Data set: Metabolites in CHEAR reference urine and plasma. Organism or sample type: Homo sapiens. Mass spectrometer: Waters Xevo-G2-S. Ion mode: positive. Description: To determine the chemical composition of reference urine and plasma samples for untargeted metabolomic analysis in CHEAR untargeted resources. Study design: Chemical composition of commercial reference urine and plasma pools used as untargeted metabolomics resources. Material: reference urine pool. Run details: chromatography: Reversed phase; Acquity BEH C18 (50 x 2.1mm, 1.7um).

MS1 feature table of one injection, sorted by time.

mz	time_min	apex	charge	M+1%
183.048	1.14	2.6e2	-	-
104.110	1.14	2.1e2	-	-
255.946	1.14	1.5e2	-	-
156.968	1.14	1.5e2	-	-
274.067	1.15	3.9e2	-	-
200.982	1.15	2.5e2	-	-
556.315	1.15	2.1e2	-	-
144.996	1.15	1.8e2	-	-
130.967	1.17	3.5e2	-	-
296.032	1.17	2.9e2	-	-
291.030	1.17	1.9e2	-	-
172.953	1.19	3.3e2	-	-
158.007	1.19	2.5e2	-	-
292.019	1.19	2.4e2	-	-
264.929	1.19	2.3e2	-	-
557.296	1.19	1.8e2	-	-
224.132	1.20	3.7e2	-	-
156.961	1.20	3.3e2	-	-
194.112	1.20	3.1e2	-	-
141.981	1.20	2.7e2	-	-
254.061	1.20	2.4e2	-	-
312.862	1.20	2.4e2	-	-
275.056	1.20	2.1e2	-	-
258.883	1.20	1.3e2	-	-
287.886	1.22	2.6e2	-	-
291.021	1.22	2.5e2	-	-
167.020	1.24	5.0e2	-	-
253.084	1.24	1.5e2	-	-
236.940	1.25	5.1e2	-	-
205.956	1.25	4.1e2	-	-
224.125	1.25	2.4e2	-	-
286.884	1.28	3.3e2	-	-
171.150	1.28	2.7e2	-	-
1111.535	1.28	2.7e2	-	-
303.885	1.29	3.6e2	-	-
177.969	1.29	3.1e2	-	-
312.000	1.31	2.9e2	-	-
111.016	1.31	2.8e2	-	-
144.990	1.31	2.2e2	-	-
102.032	1.31	1.8e2	-	-
223.970	1.31	1.5e2	-	-
135.989	1.33	2.8e2	-	-
167.047	1.33	1.9e2	-	-
186.986	1.33	1.4e2	-	-
322.893	1.34	2.8e2	-	-
135.992	1.34	2.8e2	-	-
172.967	1.34	1.1e2	-	-
557.282	1.36	4.4e2	-	-
261.132	1.36	3.4e2	-	-
1111.568	1.36	2.2e2	-	-
178.125	1.36	1.7e2	-	-
148.113	1.38	3.4e2	-	-
138.984	1.38	2.0e2	-	-
238.930	1.39	5.1e2	-	-
100.075	1.39	3.9e2	-	-
279.104	1.39	3.4e2	-	-
158.004	1.39	2.9e2	-	-
186.011	1.39	1.2e2	-	-
219.984	1.41	4.5e2	-	-
194.126	1.41	2.0e2	-	-
184.982	1.43	5.0e2	-	-
219.987	1.43	3.9e2	-	-
125.978	1.43	3.6e2	-	-
114.066	1.43	1.9e2	-	-
166.121	1.43	1.2e2	-	-
98.986	1.44	4.9e2	-	-
113.028	1.44	3.2e2	-	-
253.086	1.44	1.8e2	-	-
337.096	1.44	1.6e2	-	-
144.103	1.44	1.5e2	-	-
280.096	1.44	1.2e2	-	-
360.182	1.44	8.1e1	-	-
253.067	1.46	4.7e2	-	-
170.045	1.46	4.5e2	-	-
229.139	1.46	4.5e2	-	-
327.991	1.46	1.2e2	-	-
173.077	1.48	1.8e2	-	-
141.962	1.50	4.9e2	-	-
113.022	1.50	4.5e2	-	-
237.044	1.50	3.7e2	-	-
102.035	1.50	2.3e2	-	-
159.954	1.50	2.0e2	-	-
158.026	1.50	1.4e2	-	-
194.116	1.51	4.2e2	-	-
138.990	1.51	3.9e2	-	-
159.961	1.51	3.4e2	-	-
201.987	1.51	2.3e2	-	-
174.954	1.51	1.7e2	-	-
322.880	1.53	2.8e2	-	-
291.035	1.53	2.1e2	-	-
156.968	1.53	2.1e2	-	-
392.824	1.53	1.2e2	-	-
229.144	1.55	4.8e2	-	-
157.093	1.55	2.7e2	-	-
144.984	1.55	2.6e2	-	-
257.937	1.55	2.0e2	-	-
327.983	1.55	1.4e2	-	-
172.129	1.56	5.1e2	-	-
238.933	1.56	2.6e2	-	-
140.992	1.56	2.3e2	-	-
